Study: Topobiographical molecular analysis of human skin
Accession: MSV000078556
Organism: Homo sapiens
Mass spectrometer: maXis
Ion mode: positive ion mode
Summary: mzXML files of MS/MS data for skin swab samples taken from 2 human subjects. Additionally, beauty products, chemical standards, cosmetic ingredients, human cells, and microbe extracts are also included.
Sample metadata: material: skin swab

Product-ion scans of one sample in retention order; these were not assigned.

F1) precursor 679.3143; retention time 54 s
259.078/6
262.118/8
323.976/6
337.105/56
338.104/19
360.308/6
365.134/100
366.135/36
366.874/9
367.139/6
456.832/6
600.102/7
625.235/7
661.468/7

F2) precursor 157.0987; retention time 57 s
95.086/55
109.065/100
112.993/52
117.034/50
117.932/84
123.046/59
127.012/61
131.071/55
137.025/45
137.072/45
138.042/70
139.072/45
141.959/64
155.030/52

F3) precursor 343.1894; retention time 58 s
105.034/25
163.076/100
164.081/8
168.055/8
183.112/10
239.152/7
271.082/10
275.701/9
287.050/8
287.151/8
311.161/8
327.072/8
333.210/7
341.125/7

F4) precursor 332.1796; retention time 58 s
93.043/5
105.034/46
106.040/5
107.046/5
110.076/5
123.121/6
149.060/100
150.063/18
218.109/5
224.123/5
233.084/8
235.122/6
255.049/5
258.091/5

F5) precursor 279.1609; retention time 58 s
91.055/12
99.001/7
107.048/12
109.071/7
114.059/7
116.071/73
117.075/20
119.044/12
136.076/100
137.078/22
174.101/13
234.105/9
277.086/8
277.135/14

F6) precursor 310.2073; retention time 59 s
93.059/86
117.070/89
121.062/86
131.082/100
137.063/82
137.096/93
143.108/82
175.150/96
178.096/86
208.107/86
209.150/100
263.095/86
268.182/89
292.167/89

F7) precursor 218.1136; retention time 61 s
105.033/92
107.080/67
111.040/64
124.031/64
125.068/75
131.153/67
137.023/67
139.076/64
145.073/100
158.922/67
172.079/67
174.102/72
176.011/86
198.083/67

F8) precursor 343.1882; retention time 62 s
96.094/9
105.034/67
111.071/7
138.985/8
155.124/9
163.075/100
164.080/20
188.926/8
199.095/19
204.026/12
227.032/8
247.128/10
309.196/11
327.215/8

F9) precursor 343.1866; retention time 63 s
99.115/7
105.033/47
114.986/6
115.978/7
123.010/6
129.070/6
134.042/7
163.075/100
164.078/14
199.088/12
230.025/8
283.098/7
285.069/6
341.268/11

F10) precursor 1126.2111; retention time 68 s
118.066/5
146.060/7
159.089/8
188.070/93
189.074/13
205.097/100
206.097/23
207.104/12
540.087/6
789.986/6
806.344/6
922.010/65
923.013/27
924.008/8

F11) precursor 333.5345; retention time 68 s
93.047/5
105.032/10
118.062/6
129.103/5
149.059/100
150.063/13
161.077/5
233.114/6
271.095/7
315.123/7
316.132/7
319.156/5
328.177/5
328.242/5

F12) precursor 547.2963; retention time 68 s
118.066/11
143.070/5
144.085/14
146.060/36
159.089/7
160.084/5
188.073/58
189.069/9
205.098/100
206.102/18
233.079/7
337.108/28
421.199/5
526.993/6

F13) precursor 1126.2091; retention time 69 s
118.063/5
144.080/5
146.059/14
159.091/4
188.070/71
189.072/8
205.097/100
206.101/12
413.954/3
677.980/3
789.989/3
922.010/44
923.007/9
924.031/5

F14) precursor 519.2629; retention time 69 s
118.064/17
142.066/6
143.073/5
144.080/13
146.061/51
147.060/7
159.092/6
170.058/6
188.070/98
189.073/13
205.097/100
206.100/20
337.100/5
498.487/6

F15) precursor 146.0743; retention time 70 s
91.055/13
93.053/6
100.074/8
104.045/6
115.053/13
116.068/8
117.056/20
118.065/72
119.067/22
120.034/7
129.093/6
142.068/7
143.074/13
144.081/100

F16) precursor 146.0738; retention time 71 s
91.055/9
99.082/4
105.032/4
110.975/4
117.058/13
118.065/86
119.067/7
122.021/5
127.051/7
128.969/4
135.043/5
143.068/7
143.990/4
144.080/100

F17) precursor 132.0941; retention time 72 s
90.049/29
91.054/29
93.058/32
95.052/37
103.055/29
113.060/57
113.965/31
115.052/100
117.059/82
130.063/75

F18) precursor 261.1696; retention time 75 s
130.049/26
132.102/100
133.104/13
143.980/5
166.092/6
168.119/6
189.128/7
198.112/39
207.125/5
209.066/6
223.085/5
244.118/46
245.123/9
259.124/8

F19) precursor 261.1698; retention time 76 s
117.096/8
130.047/23
132.103/100
133.105/13
142.049/8
189.122/8
192.112/8
193.083/10
198.113/16
199.116/14
216.991/9
218.100/13
244.117/40
259.120/8

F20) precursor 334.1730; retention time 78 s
87.924/6
105.034/16
117.055/7
120.082/6
133.915/6
149.060/100
150.064/27
159.103/6
199.182/10
213.154/6
227.172/7
239.142/6
304.043/6
317.108/7

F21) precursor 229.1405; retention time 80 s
116.070/16
118.085/50
138.090/3
145.924/3
149.059/11
151.116/5
153.046/3
159.084/3
183.113/100
184.118/16
185.122/4
191.176/4
211.106/5
212.116/3

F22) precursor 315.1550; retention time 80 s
105.033/33
111.886/6
116.070/11
149.059/100
150.062/18
158.093/6
162.055/7
186.042/6
189.117/6
241.052/6
282.076/6
284.086/6
295.171/6
297.145/6

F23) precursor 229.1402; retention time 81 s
109.029/4
116.068/17
118.086/38
119.091/11
138.089/7
149.060/8
155.120/8
183.113/100
184.115/12
187.123/4
211.109/5
212.112/5
227.124/5
227.173/5

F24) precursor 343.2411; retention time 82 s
105.033/33
133.922/4
136.077/12
163.075/55
164.079/10
172.069/4
183.099/100
184.103/18
185.103/4
217.085/4
229.119/6
240.161/4
288.179/4
327.146/5

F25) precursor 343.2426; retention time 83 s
80.921/2
105.034/13
106.038/2
136.076/8
163.076/26
163.120/2
164.082/3
182.081/3
183.099/100
184.102/11
240.025/2
244.081/2
312.948/3
341.269/3

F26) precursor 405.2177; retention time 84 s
137.029/10
155.046/8
159.033/7
181.053/13
199.064/12
217.072/7
244.121/7
245.069/100
246.076/9
263.079/29
265.072/9
341.165/8
359.173/19
359.259/7

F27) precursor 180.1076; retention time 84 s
97.109/25
113.963/47
119.051/24
126.106/24
132.001/29
139.962/25
141.965/57
143.106/83
143.863/24
144.111/40
151.070/25
171.085/100
172.090/24
178.099/27

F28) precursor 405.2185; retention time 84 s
94.986/9
127.005/12
137.025/12
141.022/8
181.051/10
199.065/11
217.074/17
229.123/9
245.068/100
246.066/10
246.076/9
263.079/29
359.169/17
360.180/9

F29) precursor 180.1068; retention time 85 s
107.087/24
118.045/22
124.049/38
125.097/38
129.021/21
140.950/21
143.106/95
147.041/18
158.040/18
161.058/18
163.130/24
171.084/100
172.077/22
173.106/18

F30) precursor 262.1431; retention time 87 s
125.096/15
130.060/14
132.083/16
132.102/100
133.106/10
159.091/18
170.058/18
180.095/14
198.111/25
199.115/16
244.118/12
245.093/52
246.093/11
262.146/13

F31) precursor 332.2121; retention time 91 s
104.949/5
105.033/15
119.134/6
144.078/5
149.060/100
150.064/24
171.074/6
185.162/6
197.049/6
215.101/7
285.079/6
314.178/11
315.123/25
326.138/7

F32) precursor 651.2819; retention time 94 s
105.036/5
110.072/5
260.039/6
307.189/6
323.071/7
331.141/5
337.104/100
338.108/27
339.108/14
341.110/5
436.058/6
471.110/6
544.504/5
606.363/7

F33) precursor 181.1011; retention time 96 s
110.037/45
113.963/52
117.962/41
119.086/39
121.042/43
135.943/37
137.098/36
141.957/77
157.052/36
157.995/39
159.971/45
162.068/41
165.088/100
171.998/39

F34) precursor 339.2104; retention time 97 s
93.026/5
120.082/4
121.038/8
129.104/5
137.067/5
148.149/5
163.069/5
181.083/100
182.089/17
183.104/9
213.108/6
220.034/5
321.105/22
337.104/96

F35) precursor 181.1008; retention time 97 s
97.969/46
113.033/22
134.069/22
135.075/17
137.058/19
141.041/21
141.956/100
147.078/18
151.143/23
159.971/28
161.054/18
163.071/18
177.055/19
179.066/23

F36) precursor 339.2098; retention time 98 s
93.042/4
121.039/10
133.063/4
165.053/4
180.866/4
181.083/38
182.084/4
183.099/8
185.046/4
209.049/5
248.045/4
321.106/11
334.220/4
337.105/100

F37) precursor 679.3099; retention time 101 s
175.074/8
201.083/7
337.105/50
338.107/24
339.110/8
353.064/7
365.134/100
366.136/34
409.170/8
452.283/7
595.280/7
657.363/8
660.951/8
677.255/8

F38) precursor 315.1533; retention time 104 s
105.034/31
116.074/6
129.987/7
139.112/6
145.096/6
149.059/100
150.062/16
152.032/8
170.020/6
171.077/6
171.151/6
184.052/7
243.171/7
293.128/7

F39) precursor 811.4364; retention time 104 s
110.073/100
130.053/35
183.108/54
190.075/24
195.087/26
219.117/24
239.113/26
245.095/39
249.098/24
268.115/26
298.154/24
444.138/24
490.234/37
806.999/31

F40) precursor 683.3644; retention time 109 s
110.070/100
130.082/21
138.066/31
167.091/31
183.110/32
227.115/26
316.147/20
337.106/28
366.138/48
585.257/22
608.922/22
616.413/26
635.294/21
674.413/24

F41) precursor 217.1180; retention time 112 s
102.047/4
105.032/8
109.065/4
111.048/4
120.081/4
128.051/8
132.080/4
137.096/4
143.072/14
144.080/100
145.083/13
154.061/7
171.089/6
195.097/4

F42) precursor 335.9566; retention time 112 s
97.994/23
110.071/34
129.101/54
134.042/24
159.112/39
252.133/23
253.068/31
281.902/24
298.135/38
302.862/24
327.173/24
331.675/100
334.147/26
334.155/34

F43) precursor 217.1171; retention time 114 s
105.034/7
111.046/7
115.055/7
116.053/9
120.081/8
132.080/9
143.071/14
144.081/100
145.085/18
165.053/10
166.071/9
179.003/11
193.139/8
212.986/8

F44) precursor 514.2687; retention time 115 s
110.072/22
148.059/100
153.068/27
183.112/78
195.082/21
235.092/76
249.094/22
409.167/44
440.686/21
455.195/23
496.207/21
505.212/50
505.717/38
506.218/48

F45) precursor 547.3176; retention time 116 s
110.075/31
113.068/31
129.102/35
156.074/37
233.080/33
259.091/25
337.104/100
365.136/30
419.702/29
529.489/27
538.498/51
538.665/27
545.253/27
547.322/29

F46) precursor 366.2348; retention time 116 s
110.070/61
120.081/100
141.068/49
168.109/47
225.108/75
244.099/51
249.123/49
258.139/47
277.123/73
279.029/47
297.081/47
349.167/49
352.157/49
364.718/51

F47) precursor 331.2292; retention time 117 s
95.062/9
105.034/19
106.051/9
149.059/100
150.058/21
199.180/10
225.121/15
227.175/10
253.163/10
278.150/13
279.148/9
312.685/9
314.166/16
329.194/11

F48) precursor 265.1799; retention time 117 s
103.054/18
113.899/5
118.082/9
119.953/5
120.081/100
121.083/11
144.083/5
149.063/5
165.086/7
205.052/5
211.101/6
212.095/5
219.148/8
253.011/5

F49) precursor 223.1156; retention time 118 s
107.077/45
116.029/43
123.076/43
123.096/65
125.052/43
167.103/47
193.988/45
196.134/51
205.080/82
207.104/100
207.141/73
219.067/45
221.049/51
221.081/53

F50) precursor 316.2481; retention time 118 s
105.034/24
106.036/8
115.031/7
129.104/10
130.066/7
149.059/100
150.063/17
163.074/6
175.098/8
199.177/11
213.093/6
263.151/6
277.119/7
299.171/7

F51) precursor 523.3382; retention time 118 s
110.074/60
110.902/57
129.101/79
195.086/62
197.087/55
226.157/74
261.112/57
337.153/83
365.143/72
366.176/77
408.209/100
417.209/57
422.206/74
474.254/72

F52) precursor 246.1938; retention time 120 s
127.088/13
132.105/20
142.101/12
144.102/28
149.095/11
156.107/11
171.100/11
187.095/100
189.103/16
193.102/12
199.182/20
202.107/22
211.121/12
213.102/13

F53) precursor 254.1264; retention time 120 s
91.060/11
110.072/10
119.050/12
121.062/9
136.075/55
139.119/9
146.061/9
153.164/10
182.079/17
183.028/9
183.085/9
192.040/9
208.095/100
209.102/46

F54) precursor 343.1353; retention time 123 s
105.033/43
123.014/13
155.072/14
163.076/100
164.076/11
164.099/9
171.103/11
181.050/39
193.050/15
197.134/8
286.141/8
325.090/13
327.086/10
327.208/8

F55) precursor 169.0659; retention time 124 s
95.012/9
102.035/11
109.030/19
111.009/28
111.039/15
120.023/9
125.061/29
126.031/14
127.037/15
141.055/100
142.059/14
151.038/14
152.084/10
165.086/9

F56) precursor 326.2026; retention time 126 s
110.072/19
168.084/8
170.051/7
171.096/13
177.002/7
185.166/10
211.095/8
251.095/12
253.150/8
280.165/100
281.171/18
282.180/10
285.283/10
307.184/9

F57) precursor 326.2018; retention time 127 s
105.033/10
122.073/9
126.099/10
132.060/11
168.090/14
182.056/10
196.073/9
211.046/9
251.088/19
253.118/13
277.116/9
280.165/100
281.164/19
306.162/10

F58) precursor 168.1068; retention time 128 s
103.041/6
109.032/6
111.009/5
112.048/10
117.092/10
125.982/9
130.986/5
131.106/33
132.065/8
149.116/100
150.121/8
151.112/7
157.062/6
157.097/5

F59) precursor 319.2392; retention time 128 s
171.099/100
172.101/11
191.094/3

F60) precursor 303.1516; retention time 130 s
94.039/18
95.042/7
122.035/21
130.084/6
132.076/13
134.040/7
137.060/100
143.117/11
171.069/8
207.036/6
254.091/7
267.132/7
270.081/7
285.142/13

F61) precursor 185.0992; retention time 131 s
95.011/3
97.968/2
99.044/2
110.036/7
111.045/7
125.060/19
126.063/4
127.038/4
139.038/5
149.064/2
153.054/100
154.061/40
155.066/6
170.054/7

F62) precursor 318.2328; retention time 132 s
114.092/7
150.063/9
159.110/10
171.099/100
172.103/10
183.063/7
185.079/12
187.110/14
188.113/9
251.095/10
263.088/20
281.102/27
282.110/11
299.112/14

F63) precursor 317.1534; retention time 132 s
105.032/39
149.060/100
150.061/15
159.109/27
171.099/100
185.081/20
197.078/11
201.119/16
219.058/12
251.094/15
252.098/11
263.091/40
264.094/12
281.104/15

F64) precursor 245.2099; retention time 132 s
113.058/36
113.086/43
129.109/43
132.101/100
149.063/36
153.090/71
154.093/35
155.149/39
164.096/39
187.129/54
193.116/36
199.178/49
207.133/57
211.159/55

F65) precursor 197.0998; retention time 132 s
108.021/17
110.037/8
125.060/43
126.061/7
133.040/8
137.056/7
150.170/7
151.039/100
151.078/7
151.109/10
152.043/19
177.080/7
179.072/72
188.022/7

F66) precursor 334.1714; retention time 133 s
115.054/14
118.066/28
122.036/18
123.045/21
137.060/62
138.064/14
146.061/13
149.059/50
159.092/14
167.070/81
188.070/100
205.096/83
206.103/18
317.110/15

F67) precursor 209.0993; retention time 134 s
105.035/44
121.027/18
121.067/19
135.044/25
149.060/68
150.094/18
163.037/17
165.054/17
178.062/73
179.063/20
191.075/29
192.090/20
194.059/100
196.993/17

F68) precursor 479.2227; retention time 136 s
125.058/21
133.048/25
166.064/21
178.063/23
185.081/58
194.058/63
197.079/49
209.081/83
227.091/80
251.094/39
263.094/28
281.101/100
299.112/37
311.109/23

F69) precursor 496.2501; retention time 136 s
125.058/26
153.053/27
154.059/17
185.081/100
186.084/17
195.056/14
209.082/25
227.090/52
263.093/16
281.100/23
282.101/18
299.111/17
311.106/26
347.132/19

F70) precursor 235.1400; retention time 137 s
101.058/15
107.015/13
111.044/50
129.054/33
130.060/19
139.078/16
155.068/41
156.071/14
173.080/100
174.082/30
217.107/65
218.108/30
219.147/15
233.073/19

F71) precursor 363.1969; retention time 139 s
105.032/67
106.036/73
108.079/47
141.111/53
163.075/100
185.165/73
204.142/51
213.083/75
216.134/64
217.117/47
245.129/45
306.103/45
335.159/47
346.197/45

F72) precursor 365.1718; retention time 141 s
95.062/100
121.067/55
129.104/64
136.077/57
149.053/57
160.084/57
174.099/57
183.108/68
195.102/61
227.115/59
252.130/59
305.157/70
331.166/55
349.141/77

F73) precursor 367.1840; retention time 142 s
105.031/7
137.075/4
139.048/4
150.054/5
169.134/5
170.061/5
173.061/5
207.117/6
236.123/6
243.095/7
247.091/5
328.235/5
364.673/5
365.135/100

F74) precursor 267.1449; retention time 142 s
123.080/68
141.073/46
141.127/49
156.092/41
175.129/58
192.062/42
193.138/41
209.116/71
212.070/51
229.221/49
248.124/41
249.143/64
251.155/41
265.139/100

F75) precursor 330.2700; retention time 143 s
105.033/23
148.857/8
149.059/100
150.063/12
169.085/9
177.879/8
183.110/8
185.166/18
207.142/11
213.159/17
217.155/9
223.097/8
262.112/8
288.175/9

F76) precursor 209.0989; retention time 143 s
96.089/26
109.066/29
113.058/23
123.080/71
149.060/62
149.093/100
150.066/23
154.059/23
161.131/28
165.128/38
189.127/37
191.146/24
207.096/27
207.139/53

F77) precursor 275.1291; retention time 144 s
117.056/12
128.059/11
129.071/19
130.068/13
154.063/12
156.087/23
158.118/12
159.092/21
184.076/21
202.043/17
202.086/100
223.139/16
240.066/20
258.079/16

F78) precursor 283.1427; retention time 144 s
95.082/11
101.109/10
111.084/14
129.104/12
139.128/11
155.119/11
179.183/13
181.085/11
199.176/12
264.134/11
265.014/17
265.106/16
265.139/14
281.136/100

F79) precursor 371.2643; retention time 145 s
130.064/10
133.086/100
134.088/8
177.111/53
178.111/7
209.081/6
221.141/8
253.087/6
272.183/6
283.175/9
286.134/6
299.199/7
327.200/16
356.206/7

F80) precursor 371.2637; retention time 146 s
77.900/9
133.085/100
134.087/14
153.096/13
163.033/10
177.112/44
178.116/19
219.144/11
239.148/14
283.175/12
326.167/12
327.197/17
355.232/13
369.184/12

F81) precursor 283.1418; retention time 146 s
82.882/28
111.081/49
125.098/29
129.055/29
159.124/31
175.126/28
185.048/32
185.092/29
187.012/28
218.085/29
265.138/100
266.147/36
273.154/36
281.134/100

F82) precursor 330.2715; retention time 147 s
105.035/33
107.049/12
149.059/67
150.065/14
171.148/100
171.183/11
172.152/19
185.164/13
199.144/72
213.061/11
213.158/26
231.171/42
232.175/12
243.091/11

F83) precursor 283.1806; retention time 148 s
122.088/18
165.093/34
218.065/20
227.077/22
232.092/20
233.078/21
242.082/35
248.089/20
251.085/71
251.214/20
254.151/21
260.107/31
265.142/76
281.135/100

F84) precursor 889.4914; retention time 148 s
181.032/11
186.137/11
193.088/20
199.112/17
201.126/16
233.072/10
248.133/14
265.144/100
266.146/35
283.153/18
427.195/12
445.206/47
446.215/12
585.642/11

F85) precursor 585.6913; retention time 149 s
110.070/51
129.102/100
171.076/41
186.124/34
189.087/36
217.080/32
221.073/34
244.133/34
337.106/39
352.162/48
385.251/37
475.764/38
481.742/36
504.750/35

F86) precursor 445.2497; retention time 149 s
119.086/5
121.099/6
145.052/6
149.095/6
158.070/6
193.086/6
211.112/6
215.135/6
235.135/5
247.134/23
248.128/5
265.142/100
266.144/26
283.145/5

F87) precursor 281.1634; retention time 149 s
105.035/32
108.085/23
123.045/26
139.037/30
139.117/29
143.047/28
176.931/24
194.110/26
197.127/27
235.095/26
265.010/26
265.142/100
266.139/37
279.089/24

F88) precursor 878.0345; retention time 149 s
228.141/56
285.200/73
481.220/79
499.585/58
510.600/56
512.939/56
549.163/71
660.369/56
702.355/83
711.371/69
711.872/100
767.922/62
825.442/73
875.468/62

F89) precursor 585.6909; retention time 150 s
106.051/67
129.103/100
189.085/71
221.076/57
229.119/77
283.154/74
337.104/82
363.163/62
410.740/64
426.235/69
479.247/66
480.217/72
583.198/64
583.290/71

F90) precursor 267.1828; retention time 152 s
132.085/64
149.136/64
151.113/78
153.083/69
173.067/86
184.079/67
193.047/69
193.125/81
209.117/92
223.905/78
227.059/81
251.125/94
265.106/100
265.140/75

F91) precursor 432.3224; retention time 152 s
133.087/25
134.089/4
177.112/28
221.138/12
222.142/3
265.161/7
283.173/2
309.191/6
327.200/8
353.212/2
371.226/10
415.254/100
416.257/29
417.254/7
